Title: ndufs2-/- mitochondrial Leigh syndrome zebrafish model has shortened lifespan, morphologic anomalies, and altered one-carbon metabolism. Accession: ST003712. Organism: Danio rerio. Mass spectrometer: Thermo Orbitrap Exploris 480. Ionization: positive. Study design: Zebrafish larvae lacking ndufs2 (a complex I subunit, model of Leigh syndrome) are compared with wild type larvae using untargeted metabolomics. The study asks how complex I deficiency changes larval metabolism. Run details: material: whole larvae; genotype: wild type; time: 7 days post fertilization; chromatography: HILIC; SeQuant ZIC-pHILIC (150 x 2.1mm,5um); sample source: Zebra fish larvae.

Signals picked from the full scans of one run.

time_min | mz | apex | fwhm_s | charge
3.20 | 111.055 | 2.8e5 | 92 | -
3.20 | 752.560 | 2.5e5 | 39 | -
3.20 | 812.619 | 2.2e5 | 115 | -
3.20 | 304.300 | 2.1e5 | 89 | -
3.20 | 786.566 | 1.7e5 | 74 | -
3.20 | 790.634 | 1.6e5 | 57 | -
3.20 | 159.113 | 1.5e5 | 129 | -
3.20 | 853.559 | 1.4e5 | 11 | -
3.20 | 84.286 | 1.4e5 | 86 | -
3.20 | 719.579 | 1.3e5 | 34 | -
3.20 | 521.344 | 1.1e5 | 27 | -
3.20 | 731.607 | 9.8e4 | 26 | -
3.20 | 483.292 | 9.4e4 | 19 | -
3.20 | 881.590 | 9.3e4 | 20 | -
3.22 | 162.076 | 6.2e5 | 53 | -
3.22 | 310.202 | 1.4e5 | 96 | -
3.22 | 469.349 | 1.1e5 | 14 | -
3.22 | 226.776 | 9.3e4 | 17 | -
3.22 | 432.239 | 8.4e4 | 11 | -
3.22 | 163.133 | 8.2e4 | 16 | -
3.25 | 164.092 | 4.7e5 | 34 | -
3.25 | 200.184 | 1.1e5 | 50 | -
3.25 | 115.070 | 8.5e4 | 14 | -
3.25 | 741.529 | 8.3e4 | 13 | -
3.27 | 144.066 | 6.5e5 | 49 | -
3.27 | 113.071 | 1.1e5 | 24 | -
3.27 | 102.128 | 1.0e5 | 33 | -
3.27 | 542.263 | 9.6e4 | 41 | -
3.29 | 86.097 | 5.0e5 | 87 | -
3.29 | 100.112 | 3.3e5 | 120 | -
3.29 | 144.982 | 2.4e5 | 66 | -
3.29 | 592.266 | 1.3e5 | 82 | -
3.29 | 623.504 | 1.3e5 | 60 | -
3.29 | 725.532 | 1.2e5 | 33 | -
3.29 | 213.124 | 1.2e5 | 24 | -
3.29 | 496.331 | 1.0e5 | 13 | -
3.29 | 194.154 | 9.8e4 | 13 | -
3.29 | 117.102 | 7.7e4 | 14 | -
3.32 | 124.087 | 7.9e5 | 112 | -
3.32 | 84.622 | 6.9e5 | 128 | -
3.32 | 828.553 | 5.6e5 | 123 | 1
3.32 | 813.686 | 4.1e5 | 92 | -
3.32 | 769.558 | 2.4e5 | 117 | -
3.32 | 710.513 | 1.9e5 | 89 | -
3.32 | 749.590 | 1.7e5 | 67 | -
3.32 | 145.097 | 1.7e5 | 67 | -
3.32 | 210.088 | 1.6e5 | 109 | -
3.32 | 776.618 | 1.6e5 | 67 | -
3.32 | 771.574 | 1.4e5 | 104 | -
3.32 | 855.632 | 1.4e5 | 40 | -
3.32 | 808.514 | 1.3e5 | 64 | -
3.32 | 760.615 | 1.2e5 | 14 | -
3.32 | 811.670 | 1.2e5 | 14 | -
3.32 | 972.678 | 1.1e5 | 49 | -
3.32 | 127.123 | 1.1e5 | 20 | -
3.34 | 178.108 | 8.6e5 | 36 | -
3.34 | 280.105 | 3.1e5 | 42 | -
3.34 | 778.576 | 2.9e5 | 109 | -
3.34 | 760.609 | 2.8e5 | 54 | -
3.34 | 767.543 | 2.3e5 | 129 | -
3.34 | 742.539 | 2.1e5 | 107 | -
3.34 | 863.637 | 1.8e5 | 43 | -
3.34 | 837.611 | 1.7e5 | 11 | -
3.34 | 829.616 | 1.7e5 | 60 | -
3.34 | 716.524 | 1.6e5 | 106 | -
3.34 | 797.590 | 1.5e5 | 53 | -
3.34 | 764.599 | 1.5e5 | 29 | -
3.34 | 496.353 | 1.3e5 | 56 | -
3.34 | 267.186 | 1.3e5 | 66 | -
3.34 | 628.539 | 1.3e5 | 33 | -
3.34 | 267.134 | 1.2e5 | 19 | -
3.34 | 690.544 | 1.2e5 | 27 | -
3.34 | 858.527 | 1.1e5 | 29 | -
3.34 | 839.565 | 1.1e5 | 51 | -
3.34 | 802.537 | 1.1e5 | 36 | -
3.34 | 779.543 | 1.1e5 | 27 | -
3.34 | 608.466 | 1.0e5 | 17 | -
3.34 | 86.953 | 1.0e5 | 11 | -
3.34 | 428.374 | 9.6e4 | 19 | -
3.34 | 586.253 | 9.6e4 | 11 | -
3.36 | 482.316 | 1.2e5 | 26 | -
3.36 | 101.107 | 9.3e4 | 29 | -
3.39 | 207.018 | 8.2e4 | 19 | -
3.39 | 304.212 | 7.6e4 | 11 | -
3.41 | 213.099 | 4.9e5 | 102 | -
3.41 | 230.140 | 4.5e5 | 110 | -
3.41 | 760.568 | 1.8e5 | 23 | -
3.41 | 242.285 | 1.7e5 | 152 | -
3.41 | 122.097 | 1.4e5 | 87 | -
3.41 | 820.647 | 1.1e5 | 49 | -
3.44 | 369.352 | 1.9e5 | 13 | -
3.46 | 790.561 | 1.5e5 | 99 | -
3.46 | 818.511 | 1.5e5 | 86 | -
3.46 | 156.077 | 1.4e5 | 93 | -
3.46 | 320.164 | 1.0e5 | 22 | -
3.46 | 155.155 | 1.0e5 | 26 | -
3.48 | 102.091 | 1.7e5 | 90 | -
3.51 | 114.092 | 3.9e5 | 103 | -
3.51 | 853.559 | 1.1e5 | 18 | -
3.51 | 791.543 | 8.8e4 | 16 | -
3.53 | 274.275 | 6.2e5 | 106 | -
3.53 | 790.624 | 3.8e5 | 67 | -
3.53 | 862.634 | 2.9e5 | 54 | -
3.53 | 794.561 | 2.9e5 | 116 | -
3.53 | 208.170 | 2.9e5 | 99 | -
3.53 | 745.558 | 2.7e5 | 125 | -
3.53 | 770.571 | 2.6e5 | 109 | -
3.53 | 854.628 | 2.1e5 | 117 | -
3.53 | 777.563 | 2.0e5 | 126 | -
3.53 | 748.577 | 1.9e5 | 129 | -
3.53 | 246.243 | 1.7e5 | 43 | -
3.53 | 290.270 | 1.7e5 | 82 | -
3.53 | 688.529 | 1.6e5 | 106 | -
3.53 | 217.105 | 1.6e5 | 82 | -
3.53 | 252.110 | 1.4e5 | 40 | -
3.53 | 482.336 | 1.2e5 | 7 | -
3.53 | 273.168 | 1.1e5 | 21 | -
3.53 | 482.406 | 1.0e5 | 50 | -
3.53 | 686.513 | 9.2e4 | 13 | -
3.53 | 460.281 | 8.7e4 | 9 | -
3.56 | 202.181 | 6.1e5 | 39 | -
3.56 | 816.705 | 2.9e5 | 72 | -
3.56 | 828.613 | 2.5e5 | 43 | -
3.56 | 722.590 | 2.1e5 | 119 | -
3.56 | 318.301 | 1.8e5 | 44 | -
3.56 | 92.734 | 1.7e5 | 127 | -
3.56 | 796.527 | 1.6e5 | 89 | -
3.56 | 200.140 | 1.5e5 | 76 | -
3.56 | 754.538 | 1.3e5 | 110 | -
3.56 | 714.563 | 9.6e4 | 31 | -
3.56 | 563.287 | 8.6e4 | 21 | -
3.56 | 526.432 | 8.1e4 | 16 | -
3.58 | 231.171 | 1.4e6 | 26 | 1
3.58 | 971.675 | 2.1e5 | 62 | -
3.58 | 772.527 | 1.8e5 | 93 | 1
3.58 | 456.300 | 1.4e5 | 13 | -
3.58 | 753.564 | 1.3e5 | 11 | -
3.58 | 811.670 | 1.2e5 | 34 | -
3.58 | 792.623 | 1.2e5 | 39 | -
3.58 | 706.595 | 1.1e5 | 43 | -
3.58 | 810.530 | 9.6e4 | 36 | -
3.58 | 802.689 | 8.7e4 | 18 | -
3.58 | 194.154 | 8.3e4 | 17 | -
3.60 | 799.546 | 5.6e5 | 69 | 1
3.60 | 760.564 | 2.8e5 | 44 | 1
3.60 | 773.590 | 2.2e5 | 86 | -
3.60 | 719.543 | 1.9e5 | 109 | -
3.60 | 151.097 | 1.3e5 | 67 | -
3.60 | 139.050 | 1.1e5 | 26 | -
3.60 | 270.149 | 1.1e5 | 47 | -
3.60 | 858.527 | 1.1e5 | 39 | -
3.60 | 723.516 | 8.9e4 | 13 | -
3.63 | 815.702 | 6.4e5 | 53 | -
3.63 | 844.527 | 6.0e5 | 87 | 1
3.63 | 88.076 | 5.9e5 | 119 | -
3.63 | 872.558 | 2.6e5 | 46 | -
3.63 | 814.689 | 2.2e5 | 59 | -
3.63 | 787.670 | 1.5e5 | 46 | -
3.63 | 770.511 | 1.5e5 | 113 | -
3.63 | 81.619 | 1.3e5 | 99 | -
3.63 | 820.527 | 1.3e5 | 67 | -
3.63 | 746.535 | 1.2e5 | 30 | -
3.63 | 812.545 | 1.2e5 | 33 | -
3.63 | 719.579 | 1.1e5 | 29 | -
3.63 | 830.511 | 1.1e5 | 34 | -
3.63 | 814.537 | 1.0e5 | 57 | -
3.63 | 1018.728 | 9.9e4 | 44 | -
3.63 | 791.637 | 9.5e4 | 31 | -
3.63 | 163.133 | 8.2e4 | 13 | -
3.63 | 100.076 | 8.0e4 | 21 | -
3.65 | 183.062 | 4.4e5 | 36 | -
3.65 | 214.091 | 3.2e5 | 102 | -
3.65 | 316.224 | 2.5e5 | 20 | -
3.65 | 814.634 | 2.0e5 | 51 | 1
3.65 | 801.686 | 1.8e5 | 102 | -
3.65 | 167.079 | 1.6e5 | 113 | -
3.65 | 730.539 | 1.5e5 | 92 | -
3.65 | 857.588 | 1.5e5 | 70 | -
3.65 | 318.182 | 1.3e5 | 16 | -
3.65 | 140.002 | 1.2e5 | 41 | -
3.65 | 84.733 | 1.1e5 | 30 | -
3.65 | 826.574 | 1.1e5 | 63 | -
3.65 | 821.626 | 1.0e5 | 10 | -
3.65 | 731.607 | 9.9e4 | 26 | -
3.65 | 708.545 | 9.8e4 | 16 | -
3.65 | 482.336 | 8.7e4 | 7 | -
3.65 | 737.581 | 8.2e4 | 9 | -
3.67 | 332.219 | 7.4e5 | 20 | 1
3.67 | 776.608 | 1.3e5 | 56 | -
3.67 | 170.097 | 1.1e5 | 14 | -
3.67 | 97.076 | 1.1e5 | 19 | -
3.67 | 874.597 | 9.1e4 | 23 | -
3.70 | 181.029 | 2.8e5 | 33 | -
3.70 | 101.071 | 2.1e5 | 13 | -
3.70 | 336.192 | 1.9e5 | 19 | -
3.70 | 153.064 | 1.8e5 | 117 | -
3.72 | 165.114 | 8.4e5 | 20 | -
3.72 | 132.102 | 4.9e5 | 82 | -
3.72 | 157.134 | 4.4e5 | 59 | -
3.72 | 148.133 | 2.9e5 | 9 | -
3.72 | 318.203 | 2.9e5 | 63 | -
3.72 | 288.192 | 2.7e5 | 21 | -
3.72 | 162.149 | 2.4e5 | 11 | -
3.72 | 366.203 | 1.3e5 | 73 | -
3.72 | 263.140 | 1.3e5 | 37 | -
3.72 | 816.624 | 1.1e5 | 44 | -
3.72 | 188.092 | 9.2e4 | 13 | -
3.72 | 369.337 | 7.0e4 | 33 | -
3.75 | 541.334 | 1.3e5 | 50 | -
3.75 | 173.129 | 9.7e4 | 16 | -
3.77 | 302.197 | 4.9e5 | 20 | 1
3.77 | 249.127 | 4.2e5 | 16 | -
3.77 | 359.230 | 2.2e5 | 89 | -
3.77 | 334.180 | 1.9e5 | 20 | -
3.77 | 295.166 | 1.7e5 | 100 | -
3.77 | 235.112 | 1.3e5 | 14 | -
3.77 | 213.124 | 1.2e5 | 26 | -
3.77 | 391.202 | 8.8e4 | 33 | -
3.77 | 155.082 | 8.3e4 | 39 | -
3.79 | 89.071 | 1.2e6 | 113 | -
3.79 | 184.145 | 9.3e5 | 72 | -
3.79 | 377.186 | 8.3e5 | 70 | 1
3.79 | 289.176 | 3.9e5 | 61 | -
3.79 | 158.154 | 2.6e5 | 36 | -
3.79 | 282.120 | 2.3e5 | 51 | -
3.79 | 565.274 | 2.1e5 | 64 | -
3.79 | 350.175 | 1.9e5 | 83 | -
3.79 | 258.170 | 1.5e5 | 114 | -
3.79 | 186.124 | 1.2e5 | 114 | -
3.79 | 382.246 | 1.1e5 | 41 | -
3.79 | 328.224 | 1.0e5 | 40 | -
3.79 | 608.240 | 1.0e5 | 31 | -
3.79 | 563.287 | 9.9e4 | 27 | -
3.79 | 358.208 | 9.4e4 | 13 | -
3.79 | 855.632 | 9.0e4 | 13 | -
3.79 | 207.018 | 9.0e4 | 50 | -
3.79 | 166.117 | 8.9e4 | 7 | -
3.79 | 183.150 | 8.6e4 | 43 | -
3.79 | 429.272 | 8.2e4 | 33 | -
3.79 | 482.336 | 8.0e4 | 11 | -
3.79 | 570.459 | 7.4e4 | 27 | -
3.79 | 165.091 | 7.2e4 | 17 | -
3.82 | 798.542 | 1.1e6 | 92 | -
3.82 | 250.051 | 4.6e5 | 90 | -
3.82 | 373.245 | 2.9e5 | 37 | -
3.82 | 125.108 | 2.8e5 | 79 | -
3.82 | 760.564 | 2.0e5 | 23 | -
3.82 | 812.545 | 1.1e5 | 21 | -
3.82 | 303.211 | 1.0e5 | 29 | -
3.82 | 625.520 | 9.8e4 | 21 | -
3.82 | 117.102 | 9.1e4 | 30 | -
3.82 | 368.230 | 8.3e4 | 26 | -
3.82 | 476.255 | 7.0e4 | 10 | -
3.84 | 320.164 | 8.4e4 | 10 | -
3.84 | 846.672 | 8.0e4 | 34 | -
3.87 | 115.123 | 5.2e5 | 51 | -
3.87 | 230.248 | 1.8e5 | 171 | -
3.87 | 185.148 | 1.1e5 | 49 | -
3.87 | 200.184 | 1.0e5 | 79 | -
3.87 | 214.253 | 9.4e4 | 60 | -
3.87 | 127.123 | 8.1e4 | 11 | -
3.87 | 254.160 | 8.0e4 | 36 | -
3.87 | 273.168 | 7.9e4 | 31 | -
3.87 | 598.315 | 7.5e4 | 34 | -
3.87 | 824.558 | 7.3e4 | 30 | -
3.87 | 637.306 | 7.1e4 | 16 | -
3.89 | 564.271 | 7.4e5 | 74 | -
3.89 | 500.341 | 1.6e5 | 109 | -
3.89 | 802.537 | 1.2e5 | 19 | -
3.89 | 261.131 | 9.1e4 | 39 | -
3.89 | 784.527 | 8.3e4 | 20 | -
3.89 | 520.266 | 8.2e4 | 36 | -
3.91 | 248.170 | 2.1e5 | 119 | -
3.91 | 191.118 | 1.1e5 | 54 | -
3.91 | 223.066 | 1.1e5 | 23 | -
3.91 | 741.532 | 9.4e4 | 43 | -
3.91 | 151.097 | 9.0e4 | 149 | -
3.91 | 193.002 | 8.7e4 | 44 | -
3.91 | 153.139 | 6.8e4 | 47 | -
3.94 | 217.155 | 4.3e5 | 26 | -
3.94 | 112.896 | 1.4e5 | 72 | -
3.94 | 208.047 | 1.1e5 | 16 | -
3.94 | 181.170 | 7.6e4 | 53 | -
3.94 | 393.241 | 7.2e4 | 54 | -
3.96 | 548.297 | 9.5e5 | 96 | 1
3.96 | 760.611 | 1.2e5 | 40 | -
3.96 | 376.711 | 9.7e4 | 10 | -
3.96 | 168.077 | 7.5e4 | 36 | -
3.98 | 480.279 | 2.0e5 | 33 | -
3.98 | 725.558 | 1.4e5 | 77 | -
3.98 | 533.327 | 1.2e5 | 40 | -
3.98 | 156.042 | 8.1e4 | 31 | -
3.98 | 442.257 | 7.4e4 | 33 | -
3.98 | 438.380 | 6.9e4 | 11 | -
3.98 | 320.165 | 6.8e4 | 16 | -
4.03 | 234.078 | 3.1e5 | 133 | -
4.03 | 602.227 | 7.2e4 | 32 | -
4.03 | 188.092 | 7.0e4 | 43 | -
4.06 | 222.063 | 1.2e6 | 30 | -
4.06 | 415.142 | 7.1e4 | 40 | -
4.08 | 260.019 | 2.5e5 | 30 | -
4.08 | 462.268 | 1.7e5 | 33 | -
4.08 | 100.076 | 7.0e4 | 16 | -
4.08 | 481.282 | 6.9e4 | 19 | -
4.10 | 247.174 | 5.1e5 | 84 | -
4.10 | 586.253 | 1.6e5 | 67 | -
4.10 | 319.137 | 1.3e5 | 44 | -
4.10 | 240.073 | 8.8e4 | 26 | -
4.13 | 188.201 | 1.3e6 | 50 | 1
4.13 | 244.045 | 1.6e5 | 31 | -
4.13 | 280.116 | 7.2e4 | 26 | -
4.13 | 344.229 | 6.6e4 | 30 | -
4.17 | 172.095 | 1.2e5 | 14 | -
4.22 | 136.062 | 9.4e5 | 30 | 1
4.22 | 80.948 | 8.0e4 | 42 | -
4.25 | 96.922 | 1.7e5 | 43 | -
4.29 | 174.076 | 1.7e5 | 67 | -
4.29 | 206.068 | 6.9e4 | 26 | -
4.34 | 290.160 | 3.4e5 | 69 | -
4.34 | 269.102 | 1.2e5 | 29 | -
4.34 | 388.255 | 7.1e4 | 10 | -
4.39 | 383.332 | 9.1e4 | 87 | -
4.41 | 135.121 | 2.2e5 | 29 | -
4.44 | 399.168 | 9.8e4 | 23 | -
4.49 | 143.118 | 3.0e5 | 64 | -
4.49 | 377.146 | 2.3e5 | 43 | -
4.49 | 484.364 | 1.6e5 | 17 | -
4.49 | 630.422 | 9.1e4 | 17 | 1
4.49 | 320.164 | 7.2e4 | 13 | -
4.49 | 282.132 | 7.1e4 | 17 | -
4.49 | 224.078 | 6.7e4 | 24 | -
4.51 | 244.155 | 3.6e5 | 24 | 1
4.51 | 403.256 | 2.1e5 | 17 | -
4.51 | 577.375 | 1.0e5 | 13 | -
4.51 | 563.287 | 9.4e4 | 16 | -
4.53 | 266.139 | 8.2e5 | 17 | 1
4.53 | 226.775 | 2.3e5 | 10 | -
4.53 | 816.475 | 8.0e4 | 17 | -
4.53 | 431.317 | 7.6e4 | 24 | -
4.53 | 201.124 | 7.1e4 | 22 | -
4.56 | 169.134 | 1.7e5 | 150 | -
4.56 | 761.304 | 1.3e5 | 19 | 1
4.56 | 486.293 | 1.1e5 | 19 | -
4.56 | 160.902 | 8.6e4 | 19 | -
4.58 | 224.126 | 2.4e5 | 13 | -
4.58 | 368.230 | 1.2e5 | 13 | -
4.58 | 257.114 | 1.2e5 | 17 | -
4.58 | 144.928 | 1.0e5 | 16 | -
4.61 | 203.139 | 3.1e5 | 12 | -
4.61 | 172.120 | 2.7e5 | 16 | -
4.61 | 179.118 | 1.5e5 | 17 | -
4.61 | 345.214 | 1.5e5 | 23 | -
4.61 | 288.181 | 1.1e5 | 26 | -
4.61 | 625.520 | 7.0e4 | 16 | -
4.63 | 111.092 | 6.8e5 | 62 | -
4.63 | 164.092 | 1.5e5 | 17 | -
4.63 | 349.177 | 1.5e5 | 13 | -
4.63 | 336.160 | 1.2e5 | 17 | -
4.63 | 170.118 | 8.5e4 | 19 | -
4.63 | 184.043 | 6.9e4 | 12 | -
4.65 | 146.118 | 5.3e5 | 16 | -
4.65 | 157.170 | 2.8e5 | 46 | -
4.65 | 375.225 | 1.3e5 | 16 | -
4.65 | 170.132 | 1.1e5 | 24 | -
4.65 | 192.111 | 6.9e4 | 22 | -
4.68 | 275.111 | 3.0e5 | 13 | -
4.68 | 101.107 | 1.6e5 | 33 | -
4.68 | 389.240 | 1.4e5 | 22 | -
4.68 | 291.085 | 1.3e5 | 12 | -
4.70 | 171.126 | 1.5e5 | 42 | -
4.70 | 278.082 | 1.3e5 | 19 | -
4.70 | 311.182 | 1.2e5 | 16 | -
4.70 | 508.296 | 9.8e4 | 10 | -
4.70 | 155.155 | 9.8e4 | 24 | -
4.70 | 253.129 | 9.5e4 | 7 | -
4.70 | 300.192 | 8.6e4 | 19 | -
4.70 | 230.141 | 8.5e4 | 13 | -
4.70 | 267.135 | 8.3e4 | 13 | -
4.70 | 318.073 | 8.2e4 | 11 | -
4.70 | 126.055 | 7.9e4 | 46 | -
4.70 | 446.262 | 7.6e4 | 42 | -
4.70 | 706.345 | 7.4e4 | 10 | -
4.70 | 761.457 | 7.3e4 | 17 | -
4.70 | 557.330 | 7.1e4 | 12 | -
4.70 | 847.295 | 6.7e4 | 39 | -
4.73 | 210.134 | 1.4e6 | 16 | 1
4.73 | 336.054 | 9.5e5 | 21 | 1
4.73 | 236.074 | 8.0e5 | 6 | -
4.73 | 159.028 | 4.1e5 | 6 | -
4.73 | 139.050 | 3.5e5 | 16 | -
4.73 | 236.072 | 3.3e5 | 14 | -
4.73 | 236.085 | 2.8e5 | 7 | -
4.73 | 719.117 | 2.3e5 | 10 | -
4.73 | 417.247 | 2.3e5 | 11 | -
4.73 | 236.070 | 2.1e5 | 6 | -
4.73 | 541.265 | 2.0e5 | 11 | -
4.73 | 201.075 | 1.7e5 | 10 | -
4.73 | 656.345 | 1.7e5 | 14 | 1
4.73 | 274.177 | 1.6e5 | 13 | -
4.73 | 735.091 | 1.6e5 | 13 | -
